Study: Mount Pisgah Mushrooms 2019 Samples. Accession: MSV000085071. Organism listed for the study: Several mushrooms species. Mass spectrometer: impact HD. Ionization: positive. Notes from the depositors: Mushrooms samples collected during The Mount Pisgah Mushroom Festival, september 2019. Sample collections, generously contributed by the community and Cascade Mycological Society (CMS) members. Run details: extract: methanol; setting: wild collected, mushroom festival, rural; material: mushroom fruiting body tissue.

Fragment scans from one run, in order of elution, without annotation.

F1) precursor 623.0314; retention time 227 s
|Product m/z|intensity|
|:-:|:-:|
|331.9432|0.068|
|393.9641|0.169|
|413.9707|0.119|
|415.9663|0.116|
|455.9830|0.137|
|475.9879|0.158|
|477.9845|0.318|
|540.0040|0.861|
|558.0166|0.267|
|623.0321|1.000|

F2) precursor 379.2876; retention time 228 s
|Product m/z|intensity|
|:-:|:-:|
|135.0684|0.117|
|136.0773|0.064|
|191.1383|0.048|
|263.1638|0.177|
|361.2764|1.000|
|362.2818|0.288|
|363.2837|0.047|
|377.2408|0.097|
|377.2692|0.104|
|379.2871|0.461|

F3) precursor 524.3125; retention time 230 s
|Product m/z|intensity|
|:-:|:-:|
|127.0091|0.114|
|145.0213|0.153|
|281.1196|0.049|
|309.1151|0.047|
|421.2458|0.764|
|422.2486|0.208|
|423.2477|0.052|
|480.3210|1.000|
|481.3243|0.294|
|482.3212|0.079|

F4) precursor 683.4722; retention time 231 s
|Product m/z|intensity|
|:-:|:-:|
|351.2054|0.133|
|353.2213|1.000|
|354.2245|0.214|
|369.1867|0.042|

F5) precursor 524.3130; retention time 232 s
|Product m/z|intensity|
|:-:|:-:|
|127.0095|0.217|
|145.0213|0.275|
|185.0805|0.151|
|277.2050|0.081|
|421.2466|0.524|
|422.2510|0.135|
|423.2425|0.060|
|480.3209|1.000|
|481.3249|0.348|
|482.3209|0.090|

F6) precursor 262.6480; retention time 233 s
|Product m/z|intensity|
|:-:|:-:|
|95.0597|0.065|
|119.0620|0.073|
|127.0087|1.000|
|133.0775|0.080|
|152.9897|0.099|
|171.0028|0.201|
|186.0868|0.563|
|203.0876|0.300|
|230.0799|0.318|
|249.2075|0.088|

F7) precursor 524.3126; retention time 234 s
|Product m/z|intensity|
|:-:|:-:|
|127.0093|0.106|
|145.0215|0.139|
|281.1195|0.071|
|309.1160|0.085|
|421.2458|0.818|
|422.2493|0.244|
|423.2462|0.060|
|480.3214|1.000|
|481.3244|0.305|
|482.3209|0.078|

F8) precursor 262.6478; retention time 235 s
|Product m/z|intensity|
|:-:|:-:|
|95.0584|0.075|
|124.9940|0.068|
|127.0093|1.000|
|133.0776|0.071|
|139.0893|0.097|
|152.9910|0.147|
|171.0025|0.488|
|186.0880|0.368|
|230.0801|0.310|
|249.2077|0.129|

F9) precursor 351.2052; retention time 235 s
|Product m/z|intensity|
|:-:|:-:|
|120.0578|0.063|
|121.0594|0.063|
|130.9771|0.076|
|159.0578|0.061|
|187.0916|0.059|
|205.0712|0.052|
|263.1707|0.083|
|331.1504|0.063|
|349.1924|0.095|
|351.2056|1.000|

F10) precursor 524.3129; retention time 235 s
|Product m/z|intensity|
|:-:|:-:|
|127.0088|0.201|
|145.0219|0.198|
|263.1059|0.129|
|281.1211|0.097|
|291.1035|0.083|
|309.1175|0.104|
|421.2463|1.000|
|422.2487|0.273|
|480.3208|0.935|
|481.3242|0.311|

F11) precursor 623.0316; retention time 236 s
|Product m/z|intensity|
|:-:|:-:|
|331.9438|0.096|
|393.9650|0.152|
|413.9721|0.086|
|455.9831|0.153|
|475.9913|0.143|
|477.9844|0.332|
|540.0029|0.825|
|541.0099|0.090|
|558.0178|0.311|
|623.0305|1.000|

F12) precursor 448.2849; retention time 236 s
|Product m/z|intensity|
|:-:|:-:|
|108.0295|0.094|
|136.0400|0.731|
|137.0235|1.000|
|138.0289|0.090|
|151.0900|0.106|
|274.1419|0.095|
|277.2041|0.092|
|295.2158|0.203|
|431.2626|0.120|
|448.2819|0.337|

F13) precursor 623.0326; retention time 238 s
|Product m/z|intensity|
|:-:|:-:|
|331.9418|0.091|
|353.2203|0.167|
|393.9643|0.109|
|413.9708|0.121|
|455.9832|0.140|
|475.9887|0.171|
|477.9855|0.285|
|540.0021|0.812|
|558.0139|0.213|
|623.0311|1.000|

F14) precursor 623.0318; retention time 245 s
|Product m/z|intensity|
|:-:|:-:|
|331.9433|0.118|
|393.9630|0.151|
|413.9687|0.111|
|415.9664|0.112|
|455.9836|0.123|
|475.9888|0.154|
|477.9859|0.264|
|540.0032|0.793|
|558.0130|0.231|
|623.0304|1.000|

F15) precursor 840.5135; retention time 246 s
|Product m/z|intensity|
|:-:|:-:|
|185.0742|0.250|
|226.1291|0.129|
|280.1551|0.414|
|298.1646|0.458|
|369.2422|0.258|
|397.2364|0.445|
|398.2403|0.136|
|484.2741|0.197|
|615.3685|1.000|
|616.3740|0.385|

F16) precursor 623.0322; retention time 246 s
|Product m/z|intensity|
|:-:|:-:|
|331.9454|0.109|
|393.9598|0.192|
|413.9725|0.106|
|415.9682|0.127|
|455.9813|0.156|
|475.9889|0.178|
|477.9849|0.318|
|540.0040|0.860|
|558.0162|0.254|
|623.0312|1.000|

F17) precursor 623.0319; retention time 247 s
|Product m/z|intensity|
|:-:|:-:|
|331.9427|0.108|
|393.9630|0.150|
|413.9688|0.111|
|415.9644|0.123|
|455.9822|0.141|
|475.9895|0.175|
|477.9855|0.328|
|540.0026|0.883|
|558.0132|0.271|
|623.0309|1.000|

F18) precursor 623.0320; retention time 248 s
|Product m/z|intensity|
|:-:|:-:|
|331.9462|0.089|
|393.9637|0.178|
|413.9699|0.130|
|415.9658|0.177|
|455.9820|0.168|
|475.9893|0.195|
|477.9849|0.392|
|540.0031|0.913|
|558.0152|0.261|
|623.0321|1.000|

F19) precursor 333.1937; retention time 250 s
|Product m/z|intensity|
|:-:|:-:|
|81.0407|0.099|
|93.0430|0.068|
|117.0452|0.065|
|119.0618|0.091|
|127.0101|0.059|
|137.0749|0.057|
|159.0982|0.062|
|315.1808|0.342|
|331.1815|0.075|
|333.1945|1.000|

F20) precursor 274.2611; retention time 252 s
|Product m/z|intensity|
|:-:|:-:|
|70.0354|0.021|
|88.0484|0.080|
|102.0651|0.029|
|106.0608|0.071|
|212.2216|0.018|
|230.2318|0.032|
|256.2488|0.175|
|257.2526|0.024|
|274.2609|1.000|

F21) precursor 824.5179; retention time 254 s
|Product m/z|intensity|
|:-:|:-:|
|169.0776|0.419|
|282.1689|0.529|
|323.1863|0.157|
|353.2461|0.200|
|381.2418|0.338|
|394.2261|0.291|
|468.2768|0.184|
|507.3138|0.169|
|599.3755|1.000|
|600.3784|0.375|

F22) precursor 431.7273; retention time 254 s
|Product m/z|intensity|
|:-:|:-:|
|136.0393|0.149|
|268.1294|0.188|
|309.1637|0.377|
|331.6647|0.289|
|332.1665|0.128|
|352.1797|0.136|
|366.1769|0.238|
|375.1830|1.000|
|375.6847|0.450|
|431.7271|0.300|

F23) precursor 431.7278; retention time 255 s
|Product m/z|intensity|
|:-:|:-:|
|136.0394|1.000|
|137.0236|0.141|
|268.1289|0.208|
|309.1626|0.242|
|331.6660|0.249|
|332.1659|0.105|
|366.1765|0.184|
|375.1841|0.745|
|375.6841|0.254|
|431.7273|0.227|

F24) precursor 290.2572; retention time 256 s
|Product m/z|intensity|
|:-:|:-:|
|88.0479|0.269|
|118.0627|0.083|
|151.0903|0.156|
|242.2332|1.000|
|243.2381|0.126|
|290.2556|0.355|

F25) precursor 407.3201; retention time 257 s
|Product m/z|intensity|
|:-:|:-:|
|149.0842|0.060|
|277.1787|0.114|
|375.2923|1.000|
|376.2941|0.418|
|377.3019|0.048|
|407.3196|0.553|

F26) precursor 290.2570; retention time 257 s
|Product m/z|intensity|
|:-:|:-:|
|88.0482|0.100|
|95.0218|0.177|
|109.0761|0.096|
|131.0645|0.097|
|145.0807|0.099|
|151.0903|1.000|
|177.1056|0.091|
|242.2333|0.451|
|243.2399|0.094|
|290.2578|0.278|

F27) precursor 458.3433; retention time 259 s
|Product m/z|intensity|
|:-:|:-:|
|151.0904|0.134|
|194.0987|0.287|
|212.1123|0.345|
|250.1655|0.577|
|268.1776|1.000|
|314.1870|0.307|
|380.3078|0.592|
|381.3107|0.162|
|426.3134|0.295|
|458.3393|0.362|

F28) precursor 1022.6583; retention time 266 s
|Product m/z|intensity|
|:-:|:-:|
|169.0773|0.345|
|282.1695|0.536|
|381.2417|0.570|
|394.2268|0.494|
|468.2770|0.433|
|507.3133|0.456|
|606.3845|0.307|
|680.4359|0.351|
|797.5165|1.000|
|798.5195|0.464|

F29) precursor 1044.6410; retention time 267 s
|Product m/z|intensity|
|:-:|:-:|
|169.0784|0.008|
|282.1690|0.013|
|481.2873|0.010|
|680.4387|0.011|
|798.5230|0.023|
|799.5304|0.013|
|819.5031|0.016|
|945.5668|0.019|
|946.5772|0.008|
|1044.6395|1.000|

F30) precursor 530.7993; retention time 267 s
|Product m/z|intensity|
|:-:|:-:|
|352.1808|0.350|
|366.1762|0.210|
|408.7230|0.364|
|431.7266|0.396|
|458.2601|0.318|
|458.7662|0.188|
|481.2617|0.744|
|481.7636|0.547|
|482.2640|0.189|
|530.7993|1.000|

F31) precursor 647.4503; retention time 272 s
|Product m/z|intensity|
|:-:|:-:|
|333.1917|0.122|
|335.2088|1.000|
|336.2133|0.207|
|337.2246|0.418|
|338.2306|0.066|

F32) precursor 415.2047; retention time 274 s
|Product m/z|intensity|
|:-:|:-:|
|107.0599|0.077|
|119.0617|1.000|
|120.0635|0.137|
|135.0591|0.117|
|165.1067|0.045|

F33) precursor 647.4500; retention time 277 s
|Product m/z|intensity|
|:-:|:-:|
|335.2094|1.000|
|336.2130|0.185|
|337.2251|0.734|
|338.2286|0.106|

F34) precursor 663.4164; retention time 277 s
|Product m/z|intensity|
|:-:|:-:|
|335.1839|0.097|
|335.2096|0.138|
|337.2307|0.198|
|337.2635|0.162|
|351.1771|0.157|
|351.2072|0.094|
|353.1918|0.741|
|369.1852|0.443|
|371.2020|1.000|
|372.2090|0.153|

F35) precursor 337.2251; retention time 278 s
|Product m/z|intensity|
|:-:|:-:|
|81.0425|0.048|
|161.0755|0.049|
|163.0870|0.048|
|176.1243|0.097|
|251.0853|0.051|
|319.2107|0.045|
|320.2491|0.044|
|335.1754|0.050|
|335.2100|0.749|
|337.2245|1.000|

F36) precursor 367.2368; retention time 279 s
|Product m/z|intensity|
|:-:|:-:|
|179.0874|0.059|
|207.0600|0.051|
|211.0767|0.078|
|229.0571|0.051|
|247.0622|0.077|
|263.0668|0.104|
|317.1950|0.114|
|321.2036|0.065|
|365.2216|0.141|
|367.2367|1.000|

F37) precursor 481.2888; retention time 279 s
|Product m/z|intensity|
|:-:|:-:|
|247.0742|0.042|
|306.2679|1.000|
|307.2697|0.404|
|308.2852|0.056|
|336.2469|0.050|
|354.2522|0.040|
|369.1855|0.048|
|479.3774|0.060|
|481.2890|0.249|

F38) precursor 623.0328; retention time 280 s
|Product m/z|intensity|
|:-:|:-:|
|393.9617|0.147|
|413.9687|0.074|
|415.9669|0.089|
|455.9817|0.135|
|475.9887|0.145|
|477.9855|0.288|
|540.0040|0.782|
|541.0055|0.074|
|558.0153|0.275|
|623.0309|1.000|

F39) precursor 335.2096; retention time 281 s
|Product m/z|intensity|
|:-:|:-:|
|95.0584|0.039|
|109.0773|0.126|
|127.0105|0.042|
|136.0637|0.042|
|137.0370|0.097|
|160.9933|0.038|
|179.1235|0.047|
|277.1267|0.042|
|333.1942|0.245|
|335.2094|1.000|

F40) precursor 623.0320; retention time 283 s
|Product m/z|intensity|
|:-:|:-:|
|393.9646|0.169|
|413.9674|0.089|
|415.9679|0.126|
|455.9796|0.198|
|475.9897|0.170|
|477.9854|0.248|
|540.0037|0.839|
|541.0046|0.108|
|558.0145|0.313|
|623.0310|1.000|

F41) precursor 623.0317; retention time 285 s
|Product m/z|intensity|
|:-:|:-:|
|393.9612|0.124|
|413.9687|0.093|
|415.9640|0.094|
|455.9824|0.148|
|475.9901|0.133|
|477.9851|0.248|
|540.0042|0.749|
|541.0033|0.082|
|558.0152|0.284|
|623.0312|1.000|

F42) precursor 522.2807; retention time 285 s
|Product m/z|intensity|
|:-:|:-:|
|98.9575|0.121|
|106.0250|0.076|
|123.0937|0.052|
|154.9900|0.085|
|173.0014|0.148|
|245.2101|0.046|
|263.2230|0.117|
|337.2639|1.000|
|338.2664|0.237|
|350.2592|0.162|

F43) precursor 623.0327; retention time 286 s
|Product m/z|intensity|
|:-:|:-:|
|331.9460|0.105|
|393.9648|0.169|
|413.9714|0.127|
|415.9687|0.102|
|455.9821|0.205|
|475.9880|0.205|
|477.9858|0.329|
|540.0028|0.913|
|558.0143|0.301|
|623.0324|1.000|

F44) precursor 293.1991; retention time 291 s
|Product m/z|intensity|
|:-:|:-:|
|81.0059|0.060|
|95.0226|0.135|
|151.0905|1.000|
|152.0936|0.095|
|293.1993|0.129|

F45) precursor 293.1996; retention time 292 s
|Product m/z|intensity|
|:-:|:-:|
|79.0269|0.043|
|81.0065|0.053|
|93.0447|0.040|
|95.0230|0.128|
|95.0587|0.044|
|105.0434|0.043|
|151.0910|1.000|
|152.0931|0.096|
|293.1990|0.232|

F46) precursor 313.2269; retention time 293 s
|Product m/z|intensity|
|:-:|:-:|
|95.0589|0.070|
|131.0618|0.085|
|145.0433|0.120|
|147.0570|0.094|
|171.0611|0.107|
|187.0934|1.000|
|199.0937|0.201|
|213.1122|0.096|
|227.1274|0.076|
|293.1989|0.355|

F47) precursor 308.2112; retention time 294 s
|Product m/z|intensity|
|:-:|:-:|
|79.0261|0.047|
|93.0441|0.062|
|133.0769|0.053|
|164.0873|1.000|
|165.0900|0.131|
|179.0880|0.409|
|192.1201|0.110|
|262.2052|0.086|
|263.1898|0.055|
|290.2020|0.115|

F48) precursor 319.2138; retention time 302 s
|Product m/z|intensity|
|:-:|:-:|
|97.9409|0.023|
|110.9510|0.026|
|121.0786|0.029|
|145.0789|0.035|
|146.9741|0.023|
|179.1243|0.046|
|301.1977|0.104|
|302.1968|0.025|
|317.1675|0.203|
|319.2140|1.000|

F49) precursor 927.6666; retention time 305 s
|Product m/z|intensity|
|:-:|:-:|
|317.1685|0.293|
|335.1801|1.000|
|336.1841|0.221|
|341.1965|0.156|
|353.1908|0.924|
|354.1946|0.172|
|595.4010|0.274|
|596.4033|0.097|
|613.4116|0.151|
|631.4246|0.196|

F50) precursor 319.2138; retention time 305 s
|Product m/z|intensity|
|:-:|:-:|
|109.0399|0.079|
|123.0564|0.466|
|135.0580|0.070|
|137.0739|0.046|
|179.1242|1.000|
|180.1286|0.047|
|265.1662|0.296|

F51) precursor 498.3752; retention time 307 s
|Product m/z|intensity|
|:-:|:-:|
|144.0800|0.044|
|236.1344|1.000|
|237.1372|0.070|
|480.3645|0.186|
|481.3669|0.069|
|498.3744|0.771|

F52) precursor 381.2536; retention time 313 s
|Product m/z|intensity|
|:-:|:-:|
|319.1793|0.073|
|333.1647|0.201|
|334.1729|0.085|
|337.1947|0.255|
|338.3021|0.233|
|347.2586|0.153|
|351.1740|0.413|
|352.1734|0.100|
|369.1883|0.175|
|381.2525|1.000|

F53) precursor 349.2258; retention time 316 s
|Product m/z|intensity|
|:-:|:-:|
|193.1012|0.227|
|194.1015|0.050|
|347.2140|0.084|
|349.2249|1.000|

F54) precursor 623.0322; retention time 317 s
|Product m/z|intensity|
|:-:|:-:|
|331.9442|0.106|
|393.9633|0.176|
|415.9640|0.098|
|455.9800|0.122|
|475.9890|0.191|
|477.9834|0.290|
|540.0044|0.754|
|541.0069|0.104|
|558.0142|0.220|
|623.0308|1.000|

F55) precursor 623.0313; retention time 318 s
|Product m/z|intensity|
|:-:|:-:|
|331.9437|0.086|
|393.9627|0.206|
|413.9716|0.139|
|455.9821|0.139|
|475.9899|0.208|
|477.9838|0.333|
|540.0035|0.762|
|541.0076|0.130|
|558.0135|0.280|
|623.0308|1.000|

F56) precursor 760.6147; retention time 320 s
|Product m/z|intensity|
|:-:|:-:|
|184.0551|0.116|
|236.1338|0.091|
|480.3657|0.109|
|498.3737|0.408|
|499.3771|0.157|
|575.5001|0.499|
|576.5072|0.221|
|577.5076|0.085|
|671.5204|0.076|
|760.6110|1.000|

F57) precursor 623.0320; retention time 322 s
|Product m/z|intensity|
|:-:|:-:|
|331.9437|0.087|
|393.9633|0.184|
|413.9712|0.111|
|415.9663|0.126|
|455.9799|0.190|
|475.9901|0.132|
|477.9841|0.292|
|540.0051|0.871|
|558.0150|0.301|
|623.0336|1.000|

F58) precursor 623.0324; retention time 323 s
|Product m/z|intensity|
|:-:|:-:|
|331.9445|0.136|
|393.9635|0.244|
|413.9703|0.136|
|415.9670|0.119|
|455.9814|0.150|
|475.9914|0.248|
|477.9865|0.356|
|540.0032|0.858|
|558.0144|0.301|
|623.0330|1.000|

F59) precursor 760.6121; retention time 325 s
|Product m/z|intensity|
|:-:|:-:|
|123.0932|0.055|
|184.0544|0.104|
|236.1330|0.129|
|263.2152|0.052|
|480.3661|0.083|
|498.3731|0.380|
|499.3780|0.150|
|575.5023|0.436|
|576.5040|0.200|
|760.6124|1.000|

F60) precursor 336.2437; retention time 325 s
|Product m/z|intensity|
|:-:|:-:|
|94.0380|0.257|
|108.0560|0.166|
|138.0714|0.105|
|164.1236|0.862|
|165.1242|0.111|
|194.1369|0.292|
|235.1540|0.412|
|236.1598|0.120|
|266.1592|0.097|
|336.2429|1.000|
